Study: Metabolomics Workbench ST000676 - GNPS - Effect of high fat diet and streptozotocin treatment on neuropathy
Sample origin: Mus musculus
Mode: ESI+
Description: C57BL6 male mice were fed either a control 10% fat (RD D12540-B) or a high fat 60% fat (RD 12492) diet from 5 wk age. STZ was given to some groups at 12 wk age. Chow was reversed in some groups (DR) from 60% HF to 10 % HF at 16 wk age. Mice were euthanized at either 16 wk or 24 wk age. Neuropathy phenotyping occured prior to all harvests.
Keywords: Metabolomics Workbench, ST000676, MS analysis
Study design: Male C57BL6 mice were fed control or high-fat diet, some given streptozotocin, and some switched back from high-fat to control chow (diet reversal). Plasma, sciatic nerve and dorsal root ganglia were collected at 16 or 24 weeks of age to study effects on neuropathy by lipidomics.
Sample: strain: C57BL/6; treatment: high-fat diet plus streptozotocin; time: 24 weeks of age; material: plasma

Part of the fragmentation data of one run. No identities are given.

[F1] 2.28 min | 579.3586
184.073; 24
301.141; 1000
301.212; 323
521.343; 45
523.356; 42
579.362; 152

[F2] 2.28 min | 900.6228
487.283; 60
541.220; 30
546.353; 1000
644.162; 35
644.317; 231
737.444; 44
840.540; 555

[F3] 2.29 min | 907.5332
487.277; 20
492.364; 24
493.343; 22
493.367; 25
546.352; 103
547.353; 86
553.255; 1000
650.459; 23
723.426; 23
744.443; 26
847.396; 23
847.532; 32
847.622; 104
847.654; 25
848.431; 38
907.539; 810

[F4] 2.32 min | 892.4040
487.289; 29
519.134; 23
524.369; 26
546.353; 207
547.349; 33
548.358; 25
592.166; 37
592.190; 26
614.179; 153
636.160; 540
654.176; 47
709.457; 105
805.029; 23
832.486; 20
833.463; 193
874.498; 34
874.549; 32
892.400; 1000

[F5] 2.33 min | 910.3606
184.070; 26
487.274; 28
524.372; 140
537.118; 16
546.353; 146
547.349; 27
610.152; 38
616.180; 28
622.322; 17
654.128; 433
672.136; 44
672.163; 29
727.438; 21
805.044; 29
850.398; 17
851.469; 43
852.515; 36
910.368; 1000

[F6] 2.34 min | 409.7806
56.966; 88
104.106; 119
112.987; 93
125.004; 146
149.020; 213
184.073; 636
192.956; 78
240.099; 541
296.063; 150
323.221; 1000
391.365; 115
392.293; 288
409.782; 891

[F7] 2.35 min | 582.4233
104.108; 27
184.073; 114
506.361; 88
524.370; 1000
582.423; 133

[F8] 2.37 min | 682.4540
104.106; 41
459.222; 20
506.294; 37
543.348; 40
554.337; 361
562.318; 55
622.337; 1000
664.273; 21
682.452; 131

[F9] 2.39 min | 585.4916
89.060; 168
133.086; 300
134.089; 72
177.112; 188
178.114; 65
221.138; 29
222.142; 31
283.172; 30
327.208; 58
328.207; 66
371.227; 960
372.231; 1000
526.380; 76
527.380; 405
554.339; 74
555.334; 121
568.451; 255
583.614; 30

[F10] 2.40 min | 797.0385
104.107; 22
184.073; 31
487.279; 141
506.359; 38
524.370; 687
546.353; 1000
797.038; 182

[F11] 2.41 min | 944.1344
104.105; 66
184.076; 10
487.279; 34
487.294; 13
524.355; 17
546.354; 442
547.337; 13
562.312; 41
781.205; 11
816.010; 133
816.056; 11
816.517; 22
884.299; 23
941.120; 18
944.138; 1000

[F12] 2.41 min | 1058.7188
524.368; 220
546.352; 116
1047.736; 956
1048.742; 66
1058.721; 1000

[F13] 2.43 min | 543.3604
86.097; 48
104.108; 605
162.946; 90
184.074; 59
240.100; 107
316.951; 55
323.228; 60
341.304; 266
373.196; 58
447.218; 108
447.288; 78
459.219; 263
503.241; 88
504.801; 59
506.295; 214
506.359; 1000
513.806; 456
541.614; 78

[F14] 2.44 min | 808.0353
487.279; 182
546.353; 1000
808.031; 294

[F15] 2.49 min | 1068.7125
104.110; 7
487.288; 8
524.368; 111
544.343; 8
545.392; 12
546.350; 100
547.333; 7
547.361; 13
562.323; 9
1044.609; 9
1047.736; 23
1047.769; 6
1049.722; 8
1065.301; 6
1066.684; 9
1066.719; 7
1067.209; 33
1068.711; 1000

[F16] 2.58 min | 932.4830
581.241; 100
637.304; 1000
654.331; 523
932.481; 136

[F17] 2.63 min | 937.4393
301.141; 398
637.307; 34
659.287; 1000
937.439; 979

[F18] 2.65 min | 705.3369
69.046; 112
184.072; 36
542.224; 11
616.175; 13
644.313; 17
645.146; 24
645.176; 25
645.318; 50
645.337; 26
660.276; 26
664.275; 19
664.291; 15
675.268; 12
687.310; 16
687.424; 17
688.466; 15
688.497; 20
705.341; 1000

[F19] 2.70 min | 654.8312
337.024; 55
393.085; 54
469.117; 34
525.179; 168
526.179; 31
581.242; 587
582.245; 150
637.303; 1000
638.309; 524
654.831; 21

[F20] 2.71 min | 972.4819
581.240; 119
637.304; 1000
638.305; 73
654.331; 411
972.479; 344

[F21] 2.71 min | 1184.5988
119.085; 23
397.201; 54
411.179; 28
531.273; 1000
548.300; 116
637.305; 115
654.330; 55
1184.597; 487

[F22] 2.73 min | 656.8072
525.179; 42
526.188; 35
527.183; 69
581.240; 164
582.243; 88
583.246; 364
584.243; 22
616.176; 35
637.300; 687
638.316; 22
639.310; 1000
640.315; 100
648.294; 33
654.333; 98
656.808; 228

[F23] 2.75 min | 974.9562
581.238; 92
637.303; 959
638.309; 87
639.298; 35
640.315; 19
654.332; 248
659.287; 615
660.280; 24
966.432; 30
974.958; 1000

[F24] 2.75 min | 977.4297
341.093; 18
369.302; 29
553.238; 36
560.385; 20
638.329; 24
659.285; 689
660.286; 42
660.306; 25
661.290; 31
675.262; 19
915.398; 22
917.393; 51
919.407; 26
919.444; 29
933.417; 15
947.497; 15
974.323; 15
977.438; 1000

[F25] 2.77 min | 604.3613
74.098; 120
88.111; 9
119.084; 24
263.129; 13
325.269; 164
326.272; 130
411.175; 9
441.317; 11
487.269; 20
531.244; 9
531.277; 171
544.176; 17
546.333; 15
546.367; 41
587.342; 9
587.393; 22
587.438; 11
604.361; 1000

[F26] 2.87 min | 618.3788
88.077; 11
88.113; 213
119.085; 8
382.180; 10
397.192; 8
411.176; 6
500.160; 8
501.288; 10
501.313; 8
531.278; 57
557.181; 9
558.163; 23
559.168; 114
560.365; 43
618.371; 1000

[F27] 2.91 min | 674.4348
184.071; 87
614.175; 1000
616.177; 807
674.438; 643

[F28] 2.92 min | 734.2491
616.176; 1000
638.160; 35
674.226; 212
734.248; 173

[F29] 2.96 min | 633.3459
102.128; 34
103.086; 32
436.174; 24
498.145; 96
531.276; 26
555.149; 42
556.157; 26
557.161; 48
560.152; 23
571.179; 160
615.170; 48
616.175; 1000

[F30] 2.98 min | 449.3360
59.063; 1000
59.087; 23
171.146; 78
